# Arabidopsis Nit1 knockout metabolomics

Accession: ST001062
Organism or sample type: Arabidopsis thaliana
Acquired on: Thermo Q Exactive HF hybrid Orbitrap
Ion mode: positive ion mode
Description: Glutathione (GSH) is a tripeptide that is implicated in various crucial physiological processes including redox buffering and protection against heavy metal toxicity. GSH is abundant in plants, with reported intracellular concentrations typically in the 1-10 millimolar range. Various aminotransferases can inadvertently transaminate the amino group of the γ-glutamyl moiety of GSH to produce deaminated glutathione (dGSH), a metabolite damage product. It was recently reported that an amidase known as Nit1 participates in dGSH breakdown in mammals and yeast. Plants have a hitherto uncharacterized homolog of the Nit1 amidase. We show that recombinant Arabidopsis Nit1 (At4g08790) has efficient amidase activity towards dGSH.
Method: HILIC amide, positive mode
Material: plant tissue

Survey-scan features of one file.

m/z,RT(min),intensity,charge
144.1021,6.88,2.9e6,1
291.9753,6.88,1.8e6,1
518.0591,6.89,5.6e6,1
242.0614,6.89,4.9e6,1
400.1462,6.89,4.2e6,1
238.0932,6.89,3.1e6,1
123.9279,6.89,2.2e6,-
438.1021,6.89,3.1e6,1
639.9763,6.89,2.5e6,1
234.0199,6.90,3.0e6,-
88.0758,6.90,2.4e6,-
196.0640,6.90,1.5e6,-
271.9758,6.90,1.3e6,-
204.1056,6.90,1.2e6,-
201.0890,6.91,1.1e6,-
122.9192,6.92,1.5e6,-
126.9209,6.92,1.4e6,-
229.0662,6.94,3.2e6,-
226.0665,6.94,2.4e6,-
392.0748,6.95,1.5e6,1
234.1257,6.96,1.8e6,-
544.7301,6.98,5.9e6,1
626.6933,6.98,4.1e6,-
294.8434,6.98,3.7e6,1
628.6915,6.98,2.5e6,1
710.6550,6.98,2.5e6,-
712.6533,6.98,1.8e6,1
794.6161,6.98,1.6e6,1
210.8824,6.98,1.5e6,-
79.9898,6.98,1.5e6,-
462.7664,6.98,1.4e6,-
72.7102,6.98,1.3e6,-
100.0758,7.01,5.1e6,-
245.0980,7.01,1.8e6,-
203.1296,7.01,1.3e6,-
147.0476,7.01,1.1e6,-
132.0843,7.01,1.1e6,-
196.0640,7.02,7.7e6,-
146.1653,7.02,6.5e6,1
234.0199,7.02,4.1e6,-
282.1779,7.02,3.7e6,-
130.0863,7.02,2.5e6,-
86.0965,7.02,2.2e6,-
273.1213,7.02,2.1e6,-
291.2343,7.02,2.0e6,-
133.0682,7.02,1.5e6,-
131.1292,7.02,1.4e6,-
271.9758,7.02,1.3e6,-
104.1071,7.02,1.2e6,-
474.1611,7.02,1.1e6,-
74.0965,7.03,3.4e6,-
126.1367,7.03,2.4e6,-
218.1687,7.04,1.3e6,-
188.1106,7.04,6.2e6,1
146.0635,7.04,4.1e6,1
261.1561,7.04,2.9e6,1
229.0662,7.04,1.5e6,-
222.1967,7.04,1.3e6,-
360.1657,7.04,1.3e6,1
462.1378,7.04,1.2e6,1
291.9754,7.05,1.5e6,-
217.1186,7.05,1.2e6,1
208.0140,7.06,8.4e6,1
441.1794,7.06,2.7e6,1
479.1352,7.06,1.5e6,1
167.1056,7.06,1.1e6,-
130.0864,7.07,2.6e6,1
353.1712,7.07,1.8e6,1
118.0655,7.07,1.3e6,-
353.0636,7.08,1.2e6,1
74.0965,7.10,3.2e6,-
277.1584,7.10,2.1e6,1
392.0746,7.10,7.7e6,1
332.1343,7.10,4.4e6,1
207.0654,7.10,4.0e6,1
290.0639,7.10,2.5e6,1
430.0305,7.10,1.4e6,1
194.1177,7.11,1.4e6,1
321.0949,7.13,5.9e6,1
74.0965,7.13,4.1e6,-
146.0635,7.13,4.2e6,-
63.0636,7.13,2.0e6,1
323.0564,7.13,1.8e6,1
74.0965,7.15,3.7e6,-
307.0793,7.15,1.6e6,1
129.1215,7.15,5.7e6,1
118.0653,7.15,1.4e6,-
342.1412,7.16,3.8e6,1
208.1811,7.16,3.7e6,1
326.1446,7.16,2.7e6,1
380.0971,7.16,1.7e6,1
180.0881,7.16,1.6e6,1
166.6277,7.17,1.6e6,2
396.1770,7.17,1.5e6,1
374.1450,7.17,1.3e6,1
252.2073,7.18,4.2e6,1
332.2483,7.18,1.6e6,1
263.0531,7.19,7.6e6,1
146.0603,7.19,7.2e6,1
325.1398,7.19,4.6e6,-
793.3298,7.19,2.3e6,1
323.0566,7.20,4.4e6,1
576.2294,7.21,4.8e6,1
597.1587,7.21,1.7e6,1
118.0653,7.21,1.4e6,1
117.1024,7.22,1.3e6,-
386.1307,7.23,8.0e6,1
224.0776,7.23,6.5e6,1
100.0758,7.23,6.4e6,-
541.9995,7.23,2.6e6,1
504.0435,7.23,2.1e6,1
483.1141,7.23,1.8e6,1
146.0813,7.23,1.6e6,1
466.0876,7.23,1.3e6,1
335.0742,7.23,2.2e6,1
256.2022,7.23,1.8e6,-
578.2451,7.23,1.5e6,1
176.0919,7.23,1.5e6,1
303.1932,7.23,1.4e6,-
215.1869,7.23,1.4e6,1
323.0922,7.24,4.6e6,-
146.0635,7.24,4.2e6,-
282.1200,7.26,5.1e6,1
217.1185,7.26,4.1e6,1
260.0535,7.26,8.7e6,1
74.0965,7.26,3.7e6,-
215.0505,7.26,2.5e6,-
174.0949,7.26,2.3e6,1
393.0798,7.26,1.3e6,-
176.0110,7.27,9.1e6,1
131.1181,7.27,1.1e6,-
70.0653,7.28,8.8e6,1
271.1512,7.29,7.0e6,1
255.0978,7.30,9.6e6,1
118.0686,7.30,8.6e6,1
439.2191,7.30,8.1e6,1
305.1210,7.30,6.2e6,1
137.0787,7.30,6.1e6,-
123.0553,7.30,4.0e6,-
133.0320,7.30,3.7e6,-
158.0612,7.30,3.7e6,-
279.1109,7.30,2.7e6,1
300.0484,7.30,2.0e6,-
267.1107,7.30,1.9e6,-
300.1656,7.30,1.2e6,-
104.0530,7.30,1.2e6,-
345.1251,7.30,1.1e6,-
481.0511,7.30,1.1e6,-
490.1923,7.30,1.1e6,1
304.0797,7.31,7.6e6,1
201.1713,7.31,1.1e6,-
484.1850,7.31,1.1e6,-
385.2195,7.31,1.3e6,1
101.0421,7.32,9.4e6,-
272.1293,7.32,1.4e6,-
158.0272,7.33,4.3e6,-
522.2008,7.33,1.8e6,-
241.0588,7.33,1.7e6,-
221.0923,7.33,1.1e6,-
225.0759,7.33,3.8e6,1
141.0005,7.33,1.4e6,-
348.1956,7.34,4.8e6,1
432.1868,7.34,2.1e6,1
207.0654,7.34,1.8e6,1
811.2062,7.34,1.2e6,-
106.2713,7.34,1.2e6,-
309.0408,7.35,7.1e6,1
100.0758,7.35,5.4e6,-
386.1514,7.35,2.1e6,-
106.2690,7.35,2.0e6,-
543.1483,7.35,1.3e6,-
244.2135,7.36,7.1e6,1
263.0531,7.36,6.6e6,1
247.0791,7.36,1.2e6,-
260.0534,7.38,7.2e6,-
380.0776,7.38,4.7e6,1
379.0828,7.38,3.3e6,-
227.0431,7.38,3.1e6,-
197.0325,7.38,3.0e6,1
181.0585,7.38,1.8e6,-
358.1534,7.38,1.3e6,1
111.0554,7.38,1.1e6,-
375.0926,7.38,5.4e6,1
492.1484,7.38,3.3e6,1
123.0669,7.40,5.1e6,1
147.1129,7.40,1.9e6,-
160.0969,7.40,1.8e6,-
465.1197,7.40,1.7e6,1
248.0323,7.40,1.6e6,-
476.1747,7.40,1.2e6,-
212.1760,7.41,5.9e6,1
215.1023,7.41,1.8e6,1
305.1210,7.42,5.9e6,1
234.0200,7.42,5.4e6,-
146.0635,7.42,4.7e6,-
100.0760,7.42,4.5e6,-
397.0746,7.42,4.1e6,1
237.0847,7.42,4.0e6,1
427.1214,7.42,3.9e6,1
284.0898,7.42,2.1e6,1
